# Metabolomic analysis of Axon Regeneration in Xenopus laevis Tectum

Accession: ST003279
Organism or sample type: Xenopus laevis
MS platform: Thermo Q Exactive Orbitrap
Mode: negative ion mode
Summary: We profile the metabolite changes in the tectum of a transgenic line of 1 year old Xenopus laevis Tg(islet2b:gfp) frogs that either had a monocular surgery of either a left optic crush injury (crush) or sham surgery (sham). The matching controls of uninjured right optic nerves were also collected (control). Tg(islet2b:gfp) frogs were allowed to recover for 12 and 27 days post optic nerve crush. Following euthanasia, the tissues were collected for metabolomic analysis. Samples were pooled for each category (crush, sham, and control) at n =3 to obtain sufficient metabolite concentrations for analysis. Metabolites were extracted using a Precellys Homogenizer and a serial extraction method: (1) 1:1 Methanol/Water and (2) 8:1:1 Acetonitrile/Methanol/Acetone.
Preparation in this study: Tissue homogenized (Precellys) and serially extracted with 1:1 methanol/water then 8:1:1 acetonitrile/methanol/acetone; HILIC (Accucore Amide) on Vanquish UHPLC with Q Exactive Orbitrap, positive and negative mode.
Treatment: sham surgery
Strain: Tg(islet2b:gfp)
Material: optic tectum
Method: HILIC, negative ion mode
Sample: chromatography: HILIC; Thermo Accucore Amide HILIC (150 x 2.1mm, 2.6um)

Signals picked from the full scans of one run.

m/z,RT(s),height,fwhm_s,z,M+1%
789.5395,128,4.4e3,5,-,-
165.8358,128,3.5e3,12,-,-
144.8928,128,3.5e3,6,-,-
247.7496,128,3.4e3,12,-,-
238.9316,128,3.4e3,13,-,-
332.1232,128,3.3e3,17,-,-
400.9097,128,3.2e3,12,-,-
107.9927,129,2.2e4,6,-,-
148.0065,132,6.5e4,8,-,-
134.0462,132,6.5e4,6,-,-
198.8080,132,6.5e4,9,-,-
137.0082,132,6.4e4,4,-,-
421.2271,132,5.8e4,9,1,24
186.1031,132,5.8e4,9,1,13
180.9724,132,5.6e4,4,-,-
196.8109,132,5.4e4,8,1,18
259.8164,132,4.6e4,4,-,-
381.1605,132,4.3e4,8,1,18
180.8991,132,3.9e4,8,-,-
186.0014,132,3.7e4,4,-,-
170.8701,132,3.6e4,4,-,-
138.8592,132,3.4e4,4,-,-
173.0844,132,3.3e4,7,-,-
252.0144,132,3.2e4,8,1,12
231.9316,132,3.1e4,4,-,-
170.0232,132,3.0e4,4,-,-
328.1282,132,2.9e4,18,-,-
180.8129,132,2.9e4,9,-,-
248.9606,132,2.8e4,4,-,-
129.9748,132,2.3e4,4,-,-
235.9260,132,2.3e4,9,-,-
157.8716,132,2.3e4,4,-,-
146.9377,132,2.2e4,7,-,-
126.9213,132,2.0e4,8,-,-
206.0125,132,1.9e4,9,-,-
172.8672,132,1.9e4,9,-,-
197.8026,132,1.9e4,6,-,-
124.9233,132,1.8e4,4,-,-
300.0969,132,1.8e4,27,-,-
316.9481,132,1.6e4,4,-,-
189.9311,132,1.6e4,6,-,-
196.9465,132,1.5e4,7,-,-
166.8325,132,1.4e4,8,-,-
102.9557,132,1.4e4,5,-,-
182.8961,132,1.3e4,5,-,-
245.9474,132,1.3e4,5,-,-
156.0558,132,1.3e4,4,-,-
325.1846,132,1.2e4,4,-,-
197.0424,132,1.1e4,5,-,-
180.0521,132,1.0e4,8,-,-
222.0801,132,1.0e4,10,-,-
118.0135,132,1.0e4,5,-,-
203.8440,132,1.0e4,8,-,-
277.1308,132,1.0e4,9,-,-
112.9865,132,1.0e4,10,-,-
250.1118,132,9.9e3,26,-,-
192.9284,132,9.6e3,5,-,-
321.1030,132,9.3e3,9,-,-
225.8971,132,9.3e3,4,-,-
114.0163,132,9.0e3,9,-,-
190.0036,132,8.8e3,14,-,-
264.9347,132,8.8e3,8,-,-
228.9940,132,8.7e3,18,-,-
236.0959,132,8.6e3,9,-,-
307.9609,132,8.2e3,5,-,-
201.1222,132,8.1e3,8,-,-
215.1380,132,8.1e3,18,-,-
253.8269,132,7.8e3,12,-,-
311.1690,132,7.8e3,9,-,-
177.8441,132,7.7e3,7,-,-
287.0782,132,7.6e3,13,-,-
834.5095,132,7.1e3,4,-,-
332.9223,132,6.9e3,8,-,-
78.9176,132,6.8e3,10,-,-
170.9435,132,6.7e3,5,-,-
248.0402,132,6.7e3,7,-,-
231.9456,132,6.6e3,4,-,-
267.9531,132,6.5e3,10,-,-
179.8414,132,6.5e3,9,-,-
384.9360,132,6.4e3,8,-,-
115.0026,132,6.3e3,5,-,-
265.1482,132,6.1e3,16,-,-
249.9422,132,6.1e3,18,-,-
231.0709,132,6.1e3,9,-,-
236.0807,132,6.0e3,13,-,-
153.9913,132,5.8e3,37,-,-
155.9697,132,5.6e3,8,-,-
318.0874,132,5.5e3,16,-,-
209.0613,132,4.9e3,4,-,-
339.2002,132,4.6e3,7,-,-
224.0772,132,4.4e3,6,-,-
108.9345,132,4.2e3,14,-,-
297.1532,132,4.2e3,9,-,-
117.0196,132,4.2e3,8,-,-
221.8522,132,3.8e3,9,-,-
362.9701,132,3.8e3,40,-,-
298.0967,132,3.8e3,10,-,-
281.9687,132,3.7e3,9,-,-
240.7608,132,3.7e3,6,-,-
436.0718,132,3.5e3,12,-,-
280.9087,132,3.4e3,9,-,-
134.0462,136,5.6e4,4,-,-
190.9280,136,5.4e4,4,-,-
187.8605,136,5.0e4,4,-,-
180.9724,136,4.9e4,4,-,-
128.9586,136,4.6e4,4,-,-
186.1031,136,4.5e4,4,-,-
189.8576,136,3.3e4,4,-,-
248.9606,136,2.8e4,4,-,-
209.8334,136,2.7e4,4,-,-
173.0844,136,2.4e4,5,-,-
180.8990,136,2.2e4,4,-,-
170.8701,136,2.1e4,4,-,-
158.8459,136,1.9e4,4,-,-
180.8116,136,1.4e4,4,-,-
172.0914,136,1.2e4,12,-,-
204.7911,136,8.5e3,4,-,-
225.7955,136,8.0e3,5,-,-
146.9651,136,7.9e3,16,-,-
384.9359,136,7.5e3,6,-,-
325.1846,136,7.5e3,4,-,-
117.0182,136,6.9e3,8,-,-
201.1223,136,6.4e3,6,-,-
104.9527,136,4.5e3,12,-,-
152.9246,136,4.4e3,17,-,-
162.9021,136,4.0e3,16,-,-
176.8167,143,3.0e4,7,-,-
180.9724,143,2.3e4,4,-,-
128.9586,143,2.1e4,4,-,-
173.0844,143,2.1e4,15,-,-
187.8605,143,1.6e4,8,-,-
259.8165,143,1.1e4,8,-,-
129.9748,143,1.1e4,9,-,-
156.0557,143,8.7e3,5,-,-
225.7956,143,6.8e3,7,-,-
157.8702,143,6.2e3,5,-,-
196.9466,143,5.9e3,9,-,-
146.9378,143,4.8e3,8,-,-
199.8094,143,3.6e3,13,-,-
205.8394,144,4.2e4,6,-,-
207.8364,144,4.2e4,6,-,-
164.8354,144,4.1e4,7,-,-
136.8610,144,3.4e4,8,-,-
257.8194,144,3.3e4,7,-,-
255.8223,144,3.3e4,8,-,-
190.9280,144,2.5e4,8,-,-
137.0082,144,2.2e4,5,-,-
231.9316,144,1.6e4,8,-,-
248.9606,144,1.4e4,9,-,-
221.8003,144,1.4e4,8,-,-
209.8335,144,1.2e4,9,-,-
186.0014,144,1.2e4,10,-,-
189.8576,144,1.0e4,8,-,-
170.8702,144,7.7e3,6,-,-
245.9474,144,7.0e3,8,-,-
125.8992,144,5.4e3,10,-,-
189.9311,144,5.2e3,9,-,-
166.8325,144,4.5e3,7,-,-
102.9557,144,4.4e3,4,-,-
125.8981,144,4.3e3,12,-,-
197.8129,145,8.3e3,5,-,-
156.0560,145,7.6e3,5,-,-
172.0203,145,4.1e3,5,-,-
160.8416,146,2.9e4,3,-,-
194.9881,147,1.1e4,14,-,-
138.0046,147,8.0e3,14,-,-
118.0135,147,6.7e3,5,-,-
107.9927,148,1.9e4,9,-,-
105.0182,148,4.5e3,8,-,-
193.8151,149,3.9e4,7,-,-
144.9909,150,1.5e4,21,-,-
181.0360,153,4.9e3,6,-,-
135.0302,154,2.7e4,8,-,-
84.9499,156,4.6e4,4,-,-
139.0010,156,2.2e4,7,-,-
128.9586,156,2.0e4,5,-,-
164.8354,156,1.9e4,7,-,-
105.9593,156,6.7e3,9,-,-
197.8026,156,4.5e3,6,-,-
130.9557,156,3.4e3,6,-,-
196.8109,157,2.2e4,16,-,-
257.8194,157,2.0e4,5,-,-
255.8223,157,1.9e4,5,-,-
137.0082,157,1.2e4,6,-,-
171.0072,157,1.1e4,4,-,-
259.8164,157,6.9e3,4,-,-
129.9748,157,6.9e3,5,-,-
245.9475,157,4.6e3,5,-,-
180.8990,157,4.5e3,5,-,-
136.0336,157,4.4e3,4,-,-
68.9944,158,2.2e4,7,-,-
156.0559,158,6.8e3,13,-,-
224.9826,159,1.3e4,5,-,-
84.9894,159,1.1e4,4,-,-
148.9517,159,7.4e3,5,-,-
208.9875,159,7.0e3,7,-,-
135.0303,162,6.4e4,6,-,-
107.9927,162,3.6e4,4,-,-
139.0010,162,2.4e4,4,-,-
68.9944,162,2.2e4,6,-,-
105.0182,162,1.8e4,5,-,-
118.0135,162,1.0e4,14,-,-
102.9557,162,9.7e3,6,-,-
173.0043,162,5.9e3,13,-,-
130.9557,162,5.9e3,3,-,-
790.5407,162,4.3e3,8,-,-
88.0028,162,3.9e3,15,-,-
170.9435,162,3.3e3,9,-,-
107.9927,165,2.4e4,4,-,-
105.9593,165,7.6e3,6,-,-
84.9500,166,5.3e4,5,-,-
180.9725,166,2.8e4,4,-,-
381.1606,166,2.4e4,4,1,25
391.1894,166,2.4e4,5,-,-
173.0844,166,2.3e4,7,-,-
181.0361,166,2.1e4,5,-,-
248.9606,166,1.7e4,5,-,-
209.8335,166,1.6e4,5,-,-
328.1282,166,1.5e4,5,-,-
84.9894,166,1.4e4,4,-,-
345.1837,166,1.3e4,5,-,-
129.9748,166,1.2e4,4,-,-
260.1407,166,1.2e4,5,-,-
246.1249,166,1.2e4,5,-,-
232.1091,166,1.0e4,5,1,17
245.9475,166,1.0e4,5,-,-
187.8604,166,8.9e3,3,-,-
316.9481,166,8.1e3,4,-,-
220.8141,166,5.8e3,4,-,-
196.9466,166,5.2e3,9,-,-
219.8551,166,5.1e3,10,-,-
287.0782,166,5.1e3,8,-,-
325.1847,166,5.0e3,5,-,-
270.0655,166,4.9e3,4,-,-
231.0710,166,4.1e3,4,-,-
224.8268,166,3.4e3,10,-,-
163.9850,166,3.2e3,29,-,-
257.8195,167,6.1e4,3,-,-
255.8223,167,5.7e4,4,-,-
207.8364,167,5.6e4,5,-,-
200.1189,167,5.6e4,5,1,11
205.8393,167,5.5e4,5,-,-
148.0065,167,5.0e4,5,-,-
136.8610,167,3.6e4,4,-,-
190.9280,167,3.3e4,4,-,-
68.9944,167,3.2e4,6,-,-
155.8733,167,2.9e4,5,-,-
137.0082,167,2.5e4,4,-,-
231.9316,167,2.4e4,4,-,-
135.9701,167,2.3e4,5,-,-
171.0073,167,2.2e4,4,-,-
259.8166,167,1.8e4,3,-,-
156.0559,167,1.6e4,4,-,-
164.0041,167,1.6e4,3,-,-
180.8991,167,1.5e4,6,-,-
123.9010,167,1.5e4,5,-,-
138.8592,167,1.4e4,4,-,-
189.8576,167,1.3e4,4,-,-
158.8458,167,1.3e4,3,-,-
157.8718,167,1.1e4,5,-,-
170.8702,167,9.5e3,5,-,-
146.9378,167,9.2e3,5,-,-
218.8170,167,8.8e3,5,-,-
189.9311,167,8.6e3,4,-,-
222.0802,167,8.2e3,5,-,-
176.8167,167,7.4e3,6,-,-
172.8672,167,7.1e3,8,-,-
254.0803,167,6.8e3,12,-,-
264.9346,167,6.6e3,14,-,-
157.8703,167,6.3e3,13,-,-
166.8325,167,6.2e3,13,-,-
126.9349,167,6.1e3,5,-,-
267.9532,167,6.1e3,8,-,-
177.8442,167,6.0e3,4,-,-
221.8523,167,5.7e3,6,-,-
284.0811,167,5.6e3,10,-,-
277.1309,167,4.8e3,5,-,-
265.1483,167,4.6e3,9,-,-
339.2003,167,4.4e3,8,-,-
188.8970,167,4.4e3,7,-,-
142.8958,167,4.3e3,12,-,-
164.8992,167,4.1e3,8,-,-
131.0353,167,3.5e3,5,-,-
203.0183,167,3.2e3,15,-,-
82.9706,170,2.7e4,3,-,-
212.9789,171,6.5e4,27,-,-
84.9499,171,5.7e4,4,-,-
164.8354,171,4.8e4,4,-,-
196.8109,171,4.3e4,8,-,-
255.8223,171,4.1e4,4,-,-
257.8194,171,4.1e4,4,-,-
381.1605,171,2.9e4,4,-,-
172.0833,171,2.8e4,5,-,-
144.9909,171,2.1e4,16,-,-
231.9316,171,1.7e4,4,-,-
239.7603,171,1.5e4,4,-,-
137.0081,171,1.5e4,4,-,-
248.9605,171,1.4e4,4,-,-
206.0125,171,1.3e4,5,-,-
171.0072,171,1.3e4,4,-,-
218.1032,171,1.3e4,4,-,-
259.8165,171,1.2e4,4,-,-
197.8026,171,1.2e4,5,-,-
298.0967,171,1.1e4,5,-,-
129.9748,171,1.1e4,4,-,-
189.8576,171,1.1e4,4,-,-
197.8026,171,9.5e3,4,-,-
155.9697,171,7.5e3,5,-,-
170.8702,171,7.4e3,4,-,-
172.0821,171,6.9e3,9,-,-
433.2362,171,6.7e3,5,-,-
173.0937,171,6.2e3,10,-,-
189.9310,171,6.1e3,4,-,-
346.1871,171,5.8e3,5,-,-
277.1310,171,5.1e3,4,-,-
117.0183,171,4.6e3,9,-,-
263.1153,171,4.6e3,4,-,-
288.0882,171,4.4e3,6,-,-
117.0196,171,3.2e3,15,-,-
352.0731,172,2.5e4,16,1,18
194.9882,172,1.3e4,20,-,-
257.8194,177,5.8e4,6,-,-
187.8605,177,2.8e4,4,-,-
190.9280,177,2.6e4,6,-,-
128.9586,177,2.5e4,4,-,-
172.0828,177,2.4e4,10,-,-
135.9700,177,2.2e4,4,-,-
209.8335,177,2.2e4,6,-,-
197.8125,177,1.8e4,4,-,-
144.9909,177,1.8e4,9,-,-
259.8165,177,1.6e4,6,-,-
189.8575,177,1.5e4,4,-,-
186.0014,177,1.5e4,3,-,-
180.8991,177,1.3e4,6,-,-
171.0072,177,1.1e4,6,-,-
219.8551,177,8.4e3,4,-,-
177.8442,177,7.6e3,6,-,-
209.0614,177,5.7e3,6,-,-
197.8145,177,5.6e3,10,-,-
185.0217,177,5.1e3,7,-,-
789.5275,177,3.7e3,26,-,-
146.9651,177,3.5e3,15,-,-
226.9783,177,3.3e3,29,-,-
312.9732,177,3.2e3,20,-,-
126.9040,177,3.1e3,7,-,-
179.9801,178,3.1e3,6,-,-
157.8705,179,8.6e3,6,-,-
161.8416,179,7.9e3,6,-,-
134.8630,179,5.6e3,7,-,-
195.8171,179,3.2e3,7,-,-
286.0896,179,3.1e3,16,-,-
135.0303,183,6.5e4,4,-,-
165.0005,183,6.4e4,9,-,-
155.8734,183,6.4e4,7,-,-
190.9280,183,5.9e4,3,-,-
128.9586,183,5.6e4,4,-,-
187.8606,183,5.1e4,3,-,-
180.9725,183,4.8e4,4,-,-
421.2273,183,4.3e4,4,-,-
137.0082,183,3.4e4,4,-,-
68.9945,183,3.4e4,9,-,-
139.0011,183,3.2e4,5,-,-
107.9927,183,3.2e4,4,-,-
189.8576,183,3.1e4,3,-,-
138.8592,183,3.1e4,4,-,-
186.0015,183,2.8e4,8,-,-
209.8335,183,2.8e4,3,-,-
248.9607,183,2.7e4,4,-,-
386.0751,183,2.6e4,8,-,-
259.8166,183,2.4e4,4,-,-
180.8991,183,2.2e4,7,-,-
170.8702,183,1.9e4,3,-,-
298.0968,183,1.7e4,4,-,-
189.9311,183,1.7e4,4,-,-
194.9882,183,1.6e4,12,-,-
219.8552,183,1.6e4,4,-,-
241.7579,183,1.6e4,5,-,-
206.0126,183,1.6e4,5,-,-
316.9483,183,1.6e4,4,-,-
129.9748,183,1.5e4,3,-,-
222.0802,183,1.4e4,8,-,-
250.1118,183,1.4e4,8,1,12
221.8523,183,1.4e4,4,-,-
314.1126,183,1.3e4,8,-,-
171.0072,183,1.3e4,3,-,-
284.0813,183,1.2e4,4,-,-
146.9378,183,1.2e4,10,-,-
155.9697,183,1.2e4,5,-,-
172.8672,183,1.2e4,5,-,-
153.9914,183,1.2e4,12,-,-
178.8148,183,1.1e4,3,-,-
243.7554,183,1.1e4,5,-,-
138.0047,183,1.0e4,9,-,-
134.0463,183,9.9e3,8,-,-
177.8442,183,9.6e3,4,-,-
166.8325,183,9.5e3,5,-,-
220.8141,183,9.3e3,5,-,-
102.9557,183,9.2e3,3,-,-
179.9022,183,8.8e3,6,-,-
176.8168,183,8.8e3,7,-,-
